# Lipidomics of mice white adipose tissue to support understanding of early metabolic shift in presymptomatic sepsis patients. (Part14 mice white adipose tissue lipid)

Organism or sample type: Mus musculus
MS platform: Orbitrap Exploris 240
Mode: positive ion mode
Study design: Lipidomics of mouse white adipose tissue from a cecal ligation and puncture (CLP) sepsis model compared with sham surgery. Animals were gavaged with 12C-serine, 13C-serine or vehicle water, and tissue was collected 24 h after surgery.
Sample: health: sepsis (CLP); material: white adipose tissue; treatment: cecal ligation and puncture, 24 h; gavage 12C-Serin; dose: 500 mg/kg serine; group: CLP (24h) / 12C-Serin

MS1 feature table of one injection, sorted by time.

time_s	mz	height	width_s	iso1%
881	1443.098	6.8e5	3	165
881	709.718	6.6e5	4	57
881	619.622	5.1e5	3	-
881	1427.374	4.4e5	3	-
881	1446.093	4.1e5	3	-
881	468.389	4.0e5	20	-
881	268.978	3.9e5	5	-
881	1458.415	3.6e5	3	69
881	297.082	3.5e5	69	-
881	361.224	3.0e5	3	-
881	1061.276	3.0e5	3	-
881	285.010	2.9e5	3	-
881	816.706	2.9e5	6	-
882	1484.439	3.2e6	4	147
882	1443.165	1.8e6	4	112
882	1443.641	1.5e6	4	124
882	1443.217	1.3e6	4	130
882	1463.327	1.1e6	3	130
882	1442.166	1.1e6	4	-
882	355.070	6.9e5	3	-
882	1428.374	6.7e5	3	102
882	1469.424	6.0e5	4	-
882	1407.362	5.6e5	3	129
882	359.029	4.5e5	3	-
882	781.578	2.9e5	8	69
882	1416.277	1.5e6	24	127
882	1412.375	8.7e5	13	-
882	910.753	5.3e5	3	90
882	620.634	4.6e5	4	-
882	879.745	3.7e5	5	-
883	220.935	2.9e5	10	-
883	1220.344	3.2e5	20	-
885	1359.311	1.2e6	21	-
885	1413.375	7.3e5	16	99
885	1200.410	5.3e5	4	111
885	996.309	5.6e5	4	86
886	967.264	1.0e6	3	81
886	966.263	1.0e6	3	-
886	904.757	9.8e5	9	60
886	909.709	5.9e5	8	-
886	1064.427	3.2e5	3	104
887	862.749	8.5e5	8	59
887	867.705	6.3e5	8	56
887	1472.338	5.8e5	10	-
887	786.660	5.1e5	4	62
887	846.293	4.1e5	3	75
887	663.533	2.2e6	5	44
887	607.566	1.9e6	4	46
887	930.772	1.7e6	7	62
887	1272.129	1.5e6	3	88
887	935.730	9.6e5	7	62
887	1473.339	8.6e5	31	111
887	696.614	8.4e5	5	48
887	341.305	4.4e5	4	-
887	972.820	4.3e5	5	59
887	986.838	3.9e5	5	74
887	715.544	3.6e5	3	48
887	1308.384	3.4e5	3	116
887	958.803	3.0e5	5	65
888	684.651	7.1e5	4	51
888	951.704	5.7e5	5	68
888	670.634	5.3e5	3	37
888	752.676	3.9e5	4	45
889	893.720	1.3e6	8	68
889	944.827	5.6e5	7	77
889	888.765	1.7e6	12	62
889	722.629	8.7e5	4	41
889	970.843	4.4e5	6	59
889	694.635	3.9e5	5	-
889	673.575	3.6e5	5	41
889	727.585	3.2e5	4	58
889	778.691	2.9e5	4	58
890	914.781	1.5e6	12	73
890	919.736	1.2e6	12	63
890	668.619	4.9e5	6	40
890	910.704	3.3e5	8	-
890	956.829	3.3e5	6	71
891	1210.291	1.8e6	5	52
891	1304.427	1.7e6	3	93
891	1290.421	1.5e6	3	103
891	1368.184	1.1e6	4	112
891	1250.235	8.0e5	3	100
891	1424.247	7.1e5	4	115
891	1263.587	7.0e5	3	102
891	1303.419	6.6e5	4	-
891	1159.183	6.0e5	3	88
891	1263.198	5.8e5	3	110
891	1263.547	4.7e5	3	124
891	203.086	4.4e5	4	-
891	1309.306	3.8e5	5	110
891	1289.405	3.6e5	3	-
891	1428.352	3.4e5	5	133
891	1285.322	3.3e5	5	79
891	908.791	3.0e5	4	-
891	1186.307	3.0e5	3	72
891	759.228	2.9e5	8	-
892	1458.231	2.6e6	11	142
892	1327.321	1.0e6	6	-
892	1249.234	5.4e5	4	-
892	355.070	3.4e5	6	-
893	1205.349	3.6e5	3	-
893	917.254	2.9e5	4	73
893	1204.345	2.9e5	4	-
894	980.278	3.6e6	4	90
894	1278.332	1.9e6	4	115
894	1334.396	7.4e5	3	124
894	1037.341	4.4e5	3	91
894	1036.341	4.1e5	3	-
894	720.650	3.0e5	4	-
895	650.645	2.4e6	5	47
895	916.797	1.8e6	5	55
895	672.627	1.5e6	4	44
895	921.750	9.0e5	5	-
895	958.843	2.9e5	4	67
896	964.338	2.1e6	3	-
896	965.339	2.1e6	3	83
896	632.634	7.4e5	3	45
896	723.734	7.2e5	5	48
896	935.711	3.6e5	6	-
896	937.722	3.6e5	5	52
897	634.649	4.1e5	8	40
897	1308.216	3.9e6	5	125
898	758.670	2.9e6	8	56
898	1364.279	1.4e6	5	112
898	738.549	1.2e6	23	40
898	732.617	1.1e6	7	52
898	800.716	6.2e5	6	70
898	786.701	4.9e5	12	59
898	753.545	3.3e5	9	70
898	757.648	2.8e5	5	-
899	744.654	2.0e6	6	50
899	1146.326	1.1e6	5	105
899	864.764	7.8e5	7	47
899	684.614	5.1e5	13	46
899	1340.299	4.3e5	6	74
900	1398.266	1.4e6	15	137
900	710.629	1.2e6	5	49
900	1455.329	6.9e5	17	114
900	869.720	5.7e5	6	55
900	715.585	5.0e5	5	54
900	1404.261	4.0e5	17	47
900	752.677	3.3e5	4	49
900	890.781	1.9e6	4	60
900	895.736	1.4e6	4	55
900	946.843	6.4e5	5	52
900	1275.430	5.0e5	3	93
900	766.692	5.0e5	4	45
900	911.714	4.7e5	7	53
900	886.750	4.3e5	5	76
900	1274.429	3.9e5	3	-
900	932.830	3.5e5	4	63
900	1383.400	3.3e5	3	104
900	943.815	3.0e5	8	-
901	736.645	1.5e6	5	54
901	921.752	9.1e5	5	71
901	792.708	6.5e5	5	55
901	778.693	3.2e5	5	50
902	741.600	6.6e5	5	42
902	912.766	6.1e5	4	60
902	968.827	4.5e5	3	63
902	972.858	4.1e5	5	61
902	937.727	4.0e5	3	65
902	757.576	3.9e5	4	45
902	917.720	3.8e5	3	65
903	818.722	4.2e5	5	55
903	762.661	1.4e6	5	57
903	1402.264	1.3e6	16	61
903	620.707	8.3e5	4	51
903	767.616	6.2e5	5	45
903	1454.329	4.7e5	17	-
903	783.591	2.9e5	5	53
904	1040.282	5.4e5	3	105
904	906.773	5.1e5	7	61
904	1139.446	3.4e5	3	87
905	1378.445	7.8e5	4	130
905	932.786	6.2e5	6	71
905	1297.348	5.2e5	11	91
905	804.740	4.9e5	3	113
905	1338.240	3.5e5	3	-
905	1377.444	3.2e5	4	-
905	1364.437	8.0e5	4	119
905	1337.202	4.0e5	3	104
905	817.610	3.4e5	5	68
906	812.655	9.2e5	3	59
906	809.606	5.7e5	5	70
907	788.677	2.3e6	5	50
907	793.632	9.0e5	4	54
907	1341.300	6.0e5	14	72
907	844.741	4.9e5	5	54
907	830.725	3.7e5	5	50
907	920.311	3.1e5	3	80
907	1249.250	1.1e6	7	-
908	1352.345	8.8e5	4	129
908	1409.416	4.4e5	4	-
908	1408.416	2.9e5	4	-
909	1250.248	1.0e6	7	81
909	1248.250	8.9e5	7	-
911	870.758	5.1e5	5	56
911	1055.298	2.4e6	3	92
911	1054.297	2.2e6	4	-
911	814.692	1.6e6	5	55
911	819.648	7.7e5	5	54
911	835.621	5.2e5	6	73
911	1110.360	3.7e5	3	85
911	1440.990	3.2e5	5	100
911	1489.318	3.0e5	28	120
911	856.742	2.9e5	7	72
913	1038.357	1.1e6	3	-
913	990.774	6.4e5	4	140
913	990.273	2.9e5	4	-
913	1292.385	2.5e6	3	123
913	1039.358	1.2e6	3	101
913	918.810	8.9e5	6	50
913	882.756	4.2e5	7	43
914	1467.006	1.5e6	5	95
914	845.663	7.5e5	7	55
914	861.636	5.6e5	7	55
914	1471.960	4.1e5	5	81
914	896.773	4.0e5	13	-
915	840.708	1.6e6	7	54
915	776.675	3.1e5	5	60
916	841.246	1.0e6	3	139
916	1356.309	2.9e5	9	-
917	1438.456	8.8e5	3	123
917	802.691	3.1e5	8	61
918	1452.462	8.3e5	4	118
918	1451.457	3.4e5	4	-
918	871.738	3.2e5	4	45
918	1491.315	2.9e5	29	-
918	1411.253	2.8e5	3	115
919	866.724	3.7e6	5	58
919	1156.402	3.3e6	4	111
919	871.680	1.8e6	5	57
919	887.653	1.4e6	5	61
919	892.795	7.9e5	6	52
919	908.771	6.0e5	4	63
919	897.752	5.8e5	5	54
919	1212.464	2.8e5	3	116
919	922.788	9.5e5	5	63
919	828.707	4.0e5	7	54
921	1426.368	5.0e5	4	132
921	712.645	4.5e5	11	46
921	948.802	1.9e6	4	71
921	934.787	1.1e6	4	64
921	920.772	9.0e5	4	62
922	897.695	2.7e6	4	64
922	913.669	2.0e6	4	65
922	1027.784	7.7e5	4	144
922	854.724	7.1e5	5	57
922	738.661	3.8e5	5	45
922	1027.282	3.6e5	4	-
922	859.679	3.1e5	5	68
922	910.786	3.0e5	5	62
922	875.653	3.0e5	7	46
924	820.738	6.6e5	5	57
924	806.723	3.4e5	5	64
925	764.676	1.9e6	5	55
925	769.632	9.3e5	5	53
925	785.607	4.6e5	5	54
925	1366.404	1.2e6	3	132
926	878.256	2.6e6	3	170
926	795.648	2.2e6	5	51
926	1128.316	1.4e6	4	107
926	811.622	1.2e6	5	51
926	832.740	7.9e5	5	61
927	846.754	1.3e6	7	58
928	1112.376	6.9e5	3	101
928	1469.022	5.5e5	5	98
929	837.637	2.7e6	5	59
929	858.755	2.0e6	5	55
930	872.770	3.0e6	7	62
930	648.739	9.8e5	4	41
930	845.738	1.0e6	9	-
930	1064.291	4.0e5	3	191
932	1230.421	2.4e6	4	110
932	919.759	1.6e6	9	-
932	923.711	9.6e5	4	68
932	939.684	7.5e5	4	67
932	960.802	4.4e5	5	59
932	1286.484	3.3e5	3	107
933	884.771	3.7e6	5	55
933	974.818	6.5e5	5	70
933	883.753	2.9e5	7	-
936	882.754	4.1e5	5	-
936	778.691	3.8e5	6	63
936	941.685	3.5e5	8	52
937	804.707	1.1e6	5	53
937	1440.421	6.0e5	3	-
938	1441.423	9.5e5	3	119
938	1068.348	3.0e5	4	67
938	964.832	8.1e5	4	59
938	978.850	7.5e5	4	82
938	935.781	5.7e5	5	-
938	984.684	4.4e5	3	43
938	1101.304	3.6e5	5	191
938	961.679	3.1e5	3	-
939	830.724	2.4e6	6	61
939	202.078	2.4e6	7	12
939	967.699	5.5e5	4	52
939	908.770	5.1e5	3	90
939	203.086	3.9e5	8	-
939	957.669	3.3e5	3	-
940	944.771	2.2e6	4	68
940	1202.334	1.2e6	3	103
940	1000.833	3.9e5	4	81
940	1259.398	3.0e5	3	112
940	835.678	8.2e5	6	51
940	949.726	6.4e5	4	66
940	887.790	5.1e5	6	-
941	965.699	5.3e5	4	65
941	1187.396	4.6e5	3	104
941	851.653	4.5e5	5	50
941	1186.394	3.6e5	3	-
942	861.695	1.2e6	6	-
942	877.669	7.2e5	7	61
944	856.739	2.7e6	9	62
944	766.692	1.7e6	3	52
944	862.698	7.3e5	7	30
944	822.749	6.8e5	7	50
944	771.647	6.3e5	4	36
944	740.677	5.9e5	9	46
944	808.738	3.1e5	5	51
945	1304.439	1.7e6	4	113
945	1360.503	3.0e5	4	115
945	887.710	1.1e6	4	56
945	903.684	6.2e5	4	68
946	797.663	3.2e6	5	57
946	882.754	2.9e6	5	60
946	813.637	1.6e6	5	49
947	834.754	1.9e6	5	58
947	1138.311	3.5e5	3	173
948	925.726	2.3e6	4	64
948	976.832	2.3e6	5	78
948	946.785	1.6e6	5	80
948	962.818	1.5e6	4	77
948	941.699	1.5e6	4	48
948	948.801	1.4e6	4	63
948	908.655	3.7e5	5	-
949	858.750	8.8e5	12	73
949	845.657	5.4e5	4	-
949	918.687	4.7e5	4	-
949	629.195	3.2e5	3	-
950	885.769	1.1e6	7	-
951	573.488	6.7e5	3	-
951	304.300	4.6e5	4	-
951	916.818	4.5e5	3	-
951	496.420	3.2e5	6	-
951	484.384	3.0e5	13	-
951	217.692	7.6e5	6	-
951	934.672	7.2e5	5	-
951	933.667	6.7e5	3	-
951	217.942	5.7e5	3	-
951	937.681	5.6e5	3	-
951	242.121	4.7e5	5	-
952	943.698	1.6e6	4	54
952	1276.350	6.7e5	3	-
953	930.831	1.1e6	7	-
954	980.867	4.0e6	5	63
954	966.849	3.1e6	5	78
954	879.737	1.1e6	4	-
954	599.503	1.0e6	5	-
954	970.713	8.9e5	4	-
954	964.700	8.8e5	4	-
954	963.696	8.1e5	5	-
954	238.099	8.0e5	130	-
954	224.189	7.8e5	4	-
954	1177.318	7.7e5	5	-
954	927.881	7.4e5	4	-
954	908.766	5.7e5	5	-
954	526.431	4.6e5	111	-
955	203.086	2.2e6	8	-
955	897.866	2.1e6	4	-
955	897.623	1.3e6	3	-
955	224.196	1.2e6	4	-
955	224.446	1.0e6	4	-
955	780.708	9.7e5	5	-
955	960.687	8.6e5	7	-
955	902.673	7.9e5	5	-
955	445.120	6.4e5	4	-
955	228.105	5.8e5	5	-
955	227.452	5.3e5	8	-
955	937.796	1.7e6	5	-
955	911.785	1.6e6	8	-
955	910.787	1.5e6	5	-
955	684.605	9.3e5	8	-
956	806.723	3.2e6	5	58
956	1380.461	1.7e6	3	-
956	1435.525	6.5e5	2	-
956	959.684	6.4e5	4	-
957	743.678	1.3e6	8	-
957	1379.460	1.2e6	3	-
957	976.832	9.8e5	3	95
957	941.700	4.7e5	3	-
957	683.601	1.6e6	9	-
957	862.782	1.2e6	9	-
957	1002.851	8.2e5	3	64
957	925.729	5.6e5	3	-
957	811.677	4.7e5	4	48
958	978.848	2.7e6	4	69
958	728.659	2.1e6	9	46
